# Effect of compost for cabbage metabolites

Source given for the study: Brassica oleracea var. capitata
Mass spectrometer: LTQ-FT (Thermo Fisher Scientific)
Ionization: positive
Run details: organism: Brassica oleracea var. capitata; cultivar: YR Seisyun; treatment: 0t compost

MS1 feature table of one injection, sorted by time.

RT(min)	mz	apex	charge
17.16	834.182	2.6e4	1
17.16	1379.242	2.3e4	-
17.16	737.216	2.1e4	-
17.16	1101.735	2.1e4	-
17.16	408.579	1.9e4	-
17.16	233.043	1.5e4	-
17.16	324.207	1.3e4	-
17.19	498.169	4.8e4	-
17.19	1282.260	4.0e4	1
17.19	544.014	3.6e4	-
17.19	914.103	3.5e4	1
17.19	184.556	3.3e4	-
17.19	834.154	2.5e4	-
17.19	897.079	2.3e4	-
17.19	408.588	2.2e4	-
17.19	198.185	1.8e4	-
17.19	233.045	1.7e4	-
17.19	184.558	1.3e4	-
17.19	207.159	1.3e4	-
17.19	931.160	1.2e4	-
17.19	184.554	1.2e4	-
17.19	223.521	1.1e4	-
17.19	249.202	8.5e3	-
17.19	184.551	8.5e3	-
17.24	233.049	2.9e4	-
17.24	233.051	1.3e4	-
17.24	957.108	1.2e4	-
17.24	834.223	1.0e4	-
17.27	1034.445	3.8e4	2
17.27	914.134	2.5e4	1
17.27	1101.619	2.3e4	1
17.27	931.128	1.8e4	-
17.27	1057.273	1.3e4	-
17.31	689.964	1.1e4	3
17.34	1074.369	1.3e4	-
17.37	294.263	9.4e3	-
17.40	382.029	2.1e4	-
17.40	380.037	1.6e4	-
17.40	188.016	1.5e4	-
17.43	1147.755	1.5e4	-
17.43	198.186	1.4e4	-
17.43	189.015	1.1e4	-
17.48	266.232	4.4e4	-
17.48	541.280	1.8e4	-
17.48	188.019	1.3e4	-
17.51	378.040	3.6e4	-
17.54	318.118	1.3e4	-
17.54	549.180	1.2e4	-
17.54	309.997	1.1e4	-
17.58	117.590	8.0e3	-
17.61	374.143	1.7e4	-
17.61	641.270	1.5e4	-
17.61	189.018	9.3e3	-
17.64	702.296	3.5e4	-
17.64	466.095	2.1e4	-
17.67	290.150	2.9e4	-
17.67	1125.684	1.3e4	-
17.67	988.468	1.1e4	-
17.67	559.363	8.0e3	-
17.72	249.206	1.5e4	-
17.72	309.997	1.3e4	-
17.72	199.029	8.0e3	-
17.81	376.042	3.6e4	-
17.87	224.185	1.7e4	-
17.87	1495.772	1.4e4	-
17.87	379.029	8.7e3	-
17.87	1104.704	7.9e3	-
17.90	266.232	4.1e4	-
17.95	811.401	2.3e4	-
17.95	812.418	1.4e4	-
17.95	249.206	1.2e4	-
17.98	469.353	4.2e4	-
17.98	1139.650	1.4e4	-
18.01	224.185	1.8e4	-
18.01	188.019	1.4e4	-
18.01	405.447	1.0e4	-
18.01	811.902	8.0e3	-
18.04	1146.752	2.6e4	1
18.04	188.016	1.7e4	-
18.04	309.997	1.2e4	-
18.07	540.612	4.5e4	-
18.07	1121.731	1.3e4	-
18.07	324.207	9.2e3	-
18.07	469.339	8.0e3	-
18.10	407.105	3.7e4	-
18.10	189.017	9.4e3	-
18.10	810.453	8.1e3	2
18.13	406.163	2.0e4	-
18.13	380.022	1.8e4	-
18.13	294.263	1.1e4	-
18.18	380.039	1.2e4	-
18.18	304.636	1.2e4	-
18.21	404.155	4.0e4	-
18.21	386.047	3.8e4	-
18.21	386.041	3.5e4	-
18.21	381.035	2.6e4	-
18.21	382.029	1.8e4	-
18.21	198.185	1.3e4	-
18.21	1140.655	1.0e4	-
18.24	378.039	3.9e4	-
18.27	356.133	2.9e4	-
18.29	406.164	3.9e4	-
18.32	694.234	3.3e4	-
18.32	979.463	1.3e4	2
18.32	610.296	1.2e4	-
18.32	169.553	1.1e4	-
18.35	947.381	2.6e4	-
18.35	355.099	1.8e4	-
18.35	355.094	1.4e4	-
18.35	188.020	1.2e4	-
18.35	308.000	1.1e4	-
18.35	169.554	1.0e4	-
18.42	266.232	4.0e4	-
18.42	495.114	1.7e4	-
18.42	142.097	8.5e3	-
18.44	239.212	8.5e3	-
18.47	159.076	2.0e4	-
18.47	188.019	1.4e4	-
18.47	610.274	1.3e4	-
18.47	493.117	1.3e4	-
18.49	235.183	3.8e4	-
18.49	198.185	9.6e3	-
18.52	372.129	2.1e4	-
18.52	1125.681	1.0e4	-
18.55	236.184	4.9e4	-
18.55	811.904	1.4e4	-
18.55	189.017	9.4e3	-
18.55	324.207	7.8e3	-
18.58	387.128	3.7e4	-
18.58	388.254	2.7e4	-
18.58	381.035	2.6e4	-
18.58	834.407	9.8e3	-
18.61	700.250	3.3e4	-
18.61	405.196	1.0e4	-
18.61	117.590	9.8e3	-
18.69	1049.450	2.6e4	2
18.69	1119.765	8.7e3	-
18.72	1087.352	4.6e4	1
18.72	991.203	4.2e4	-
18.72	199.558	1.9e4	-
18.72	199.561	1.6e4	-
18.72	199.029	9.6e3	-
18.77	399.127	3.9e4	-
18.77	224.185	1.7e4	-
18.77	189.017	1.2e4	-
18.77	142.097	7.9e3	-
18.80	309.997	1.3e4	-
18.80	391.284	8.0e3	-
18.83	612.289	8.8e3	-
18.86	387.127	4.4e4	-
18.86	195.087	9.2e3	-
18.92	369.109	1.7e4	-
18.92	188.021	1.1e4	-
18.92	324.207	9.3e3	-
18.95	469.353	4.3e4	-
18.95	378.039	3.5e4	-
18.95	387.119	1.0e4	-
18.95	189.017	9.2e3	-
18.95	117.589	8.2e3	-
19.00	224.185	1.6e4	-
19.06	358.095	2.2e4	-
19.06	332.164	1.1e4	-
19.09	249.206	1.5e4	-
19.12	381.035	2.6e4	-
19.12	1140.654	8.8e3	-
19.24	432.280	3.2e4	-
19.27	570.218	3.4e4	1
19.27	382.029	2.2e4	-
19.27	304.641	1.5e4	-
19.27	1495.772	1.4e4	-
19.27	309.997	1.1e4	-
19.27	117.590	8.1e3	-
19.30	207.159	9.2e3	-
19.30	1123.722	7.8e3	-
19.33	404.144	4.9e4	-
19.33	387.128	3.0e4	-
19.36	773.250	3.2e4	-
19.36	1003.475	2.5e4	2
19.36	995.402	2.4e4	-
19.36	790.260	2.2e4	-
19.36	1125.684	1.8e4	-
19.36	278.053	1.7e4	-
19.36	457.092	1.1e4	-
19.36	811.877	9.4e3	-
19.39	610.273	1.4e4	-
19.39	810.453	8.3e3	-
19.42	470.357	2.1e4	-
19.47	387.191	3.3e4	-
19.47	294.264	1.3e4	-
19.47	223.524	9.4e3	-
19.47	189.018	8.9e3	-
19.47	607.265	8.3e3	-
19.50	1147.756	1.9e4	-
19.50	249.206	1.9e4	-
19.50	198.185	1.4e4	-
19.53	224.185	1.7e4	-
19.53	188.019	1.5e4	-
19.57	391.284	1.1e4	-
19.60	531.170	4.4e4	-
19.60	540.946	4.0e4	-
19.60	381.035	2.4e4	-
19.63	812.417	1.2e4	-
19.63	1119.649	1.1e4	-
19.66	309.997	1.1e4	-
19.71	834.908	1.1e4	-
19.74	387.128	3.0e4	-
19.74	469.347	8.5e3	-
19.80	322.092	1.7e4	-
19.80	142.097	1.1e4	-
19.80	304.646	8.1e3	-
19.80	1101.735	8.0e3	-
19.86	189.015	1.2e4	-
19.86	117.590	8.9e3	-
19.89	556.105	4.2e4	-
19.89	143.118	8.1e3	-
19.94	381.035	2.4e4	-
19.94	811.902	1.1e4	-
19.94	559.363	9.1e3	-
19.94	199.029	8.5e3	-
20.00	812.417	1.0e4	-
20.00	189.018	1.0e4	-
20.03	1118.764	9.8e3	-
20.09	469.353	4.9e4	-
20.09	1146.753	2.3e4	-
20.09	610.273	1.6e4	-
20.12	339.106	1.9e4	-
20.12	198.185	9.7e3	-
20.12	540.604	8.8e3	-
20.17	378.039	4.0e4	1
20.17	812.420	9.2e3	-
20.17	405.208	9.0e3	-
20.20	339.107	4.7e4	-
20.20	540.946	3.6e4	-
20.23	520.332	2.7e4	-
20.26	381.035	2.4e4	-
20.26	470.356	1.9e4	-
20.26	405.447	1.0e4	-
20.26	117.590	7.9e3	-
20.30	380.040	9.9e3	-
20.33	249.206	1.6e4	-
20.33	626.278	8.4e3	-
20.36	551.853	1.4e4	-
20.36	188.020	1.2e4	-
20.36	811.439	8.3e3	-
20.44	531.170	2.2e4	-
20.44	379.034	1.5e4	-
20.47	381.035	2.5e4	-
20.47	251.080	2.0e4	-
20.50	266.232	4.8e4	-
20.50	610.305	8.1e3	-
20.53	513.131	3.6e4	-
20.56	470.356	1.9e4	-
20.56	607.264	1.1e4	-
20.56	1118.765	9.4e3	-
20.64	438.136	1.1e4	-
20.67	382.029	2.1e4	-
20.67	224.185	1.8e4	-
20.67	308.000	8.9e3	-
20.67	469.339	8.6e3	-
20.70	369.117	1.3e4	-
20.73	420.018	2.0e4	-
20.73	812.419	1.3e4	-
20.76	418.019	2.2e4	-
20.76	304.646	8.6e3	-
20.76	143.118	8.1e3	-
20.80	188.019	1.7e4	-
20.80	324.207	1.0e4	-
20.83	188.016	2.0e4	-
20.83	235.185	1.0e4	-
20.87	378.039	4.0e4	1
20.87	304.641	1.7e4	-
20.87	198.185	1.3e4	-
20.87	309.997	1.1e4	-
20.90	249.206	2.0e4	-
20.90	189.018	1.1e4	-
20.90	117.590	9.0e3	-
20.96	308.112	3.7e4	-
20.99	495.114	2.2e4	-
20.99	382.029	2.0e4	-
20.99	188.020	9.8e3	-
21.02	541.280	1.9e4	-
21.02	142.097	1.0e4	-
21.10	202.089	3.9e4	-
21.10	304.636	9.9e3	-
21.10	1102.621	9.7e3	-
21.13	869.222	1.5e4	-
21.13	224.185	1.5e4	-
21.17	369.118	2.4e4	-
21.17	142.097	1.2e4	-
21.17	405.201	8.4e3	-
21.17	235.173	7.8e3	-
21.20	834.407	9.3e3	-
21.23	540.946	4.3e4	-
21.23	1146.753	2.3e4	-
21.23	1101.735	1.2e4	-
21.23	294.264	1.0e4	-
21.26	224.185	1.7e4	-
21.26	308.000	1.2e4	-
21.26	1104.707	8.3e3	-
21.29	610.273	2.0e4	-
21.29	811.904	1.9e4	-
21.33	818.913	2.0e4	-
21.40	382.029	1.8e4	-
21.43	249.206	1.8e4	-
21.46	378.039	3.8e4	1
21.46	212.118	2.2e4	-
21.46	188.016	1.8e4	-
21.46	223.527	8.0e3	-
21.49	309.997	1.3e4	-
21.52	446.291	1.8e4	-
21.57	189.018	1.1e4	-
21.60	212.118	2.1e4	-
21.63	607.264	1.4e4	-
21.63	348.159	1.2e4	-
21.63	1104.702	9.8e3	-
21.66	117.590	1.0e4	-
21.69	382.029	2.2e4	-
21.69	609.234	7.8e3	-
21.72	249.206	1.6e4	-
21.72	188.016	1.6e4	-
21.72	142.097	1.1e4	-
21.72	405.208	9.1e3	-
21.75	381.035	2.5e4	-
21.75	309.997	1.5e4	-
21.80	294.264	1.5e4	-
21.83	117.590	8.7e3	-
21.92	726.359	2.3e4	1
21.92	1121.731	1.3e4	-
21.95	266.233	4.7e4	-
22.04	224.185	1.7e4	-
22.04	198.185	1.4e4	-
22.07	382.029	1.7e4	-
22.07	304.646	8.8e3	-
22.10	266.232	4.9e4	-
22.10	381.035	2.4e4	-
22.10	811.904	1.1e4	-
22.13	376.042	3.9e4	1
22.16	164.019	1.7e4	-
22.16	189.015	1.2e4	-
22.16	380.039	1.2e4	-
22.16	1123.601	1.0e4	-
22.16	391.284	1.0e4	-
22.16	117.590	7.9e3	-
22.19	224.185	1.5e4	-
22.22	164.020	3.7e4	-
22.22	612.289	1.5e4	-
22.27	381.035	2.3e4	-
22.27	811.878	8.9e3	-
22.30	249.206	2.0e4	-
22.30	1495.767	1.6e4	-
22.30	812.420	1.2e4	-
22.33	377.032	1.5e4	-
22.36	610.210	1.5e4	-
22.39	381.035	2.7e4	-
22.39	304.641	1.8e4	-
22.39	1102.625	8.0e3	-
22.42	541.281	1.9e4	-
22.42	607.265	1.5e4	-
22.46	938.328	3.3e4	-
22.46	224.185	1.7e4	-
22.46	610.305	8.9e3	-
22.46	143.118	8.8e3	-
22.46	142.097	8.3e3	-
22.51	195.088	1.4e4	-
22.54	382.029	2.3e4	-
22.54	1104.705	9.3e3	-
22.54	304.646	7.9e3	-
22.57	551.351	2.2e4	-
22.60	610.273	2.2e4	-
22.60	308.000	1.5e4	-
22.60	223.531	8.4e3	-
22.63	142.097	1.0e4	-
22.66	470.356	2.5e4	-
22.66	612.289	8.8e3	-
22.69	496.115	4.9e4	-
22.69	189.019	7.8e3	-
22.73	818.412	2.3e4	-
22.73	188.016	1.7e4	-
22.73	1118.764	8.0e3	1
22.76	1140.655	1.3e4	-
22.76	189.018	1.1e4	-
22.76	559.362	9.2e3	-
22.76	304.646	8.7e3	-
22.81	772.266	3.4e4	-
22.81	308.000	1.5e4	-
22.84	294.264	1.1e4	-
22.87	307.100	3.2e4	-
22.87	781.255	1.4e4	-
22.87	309.997	1.1e4	-
22.90	411.139	3.3e4	-
22.90	963.461	1.6e4	-
22.90	811.902	1.2e4	-
22.90	811.440	8.4e3	-
22.92	249.206	1.9e4	-
22.92	633.168	1.3e4	-
22.92	914.349	1.3e4	-
22.92	681.128	1.2e4	-
22.92	117.590	8.6e3	-
22.95	381.035	2.8e4	-
22.95	224.185	2.0e4	-
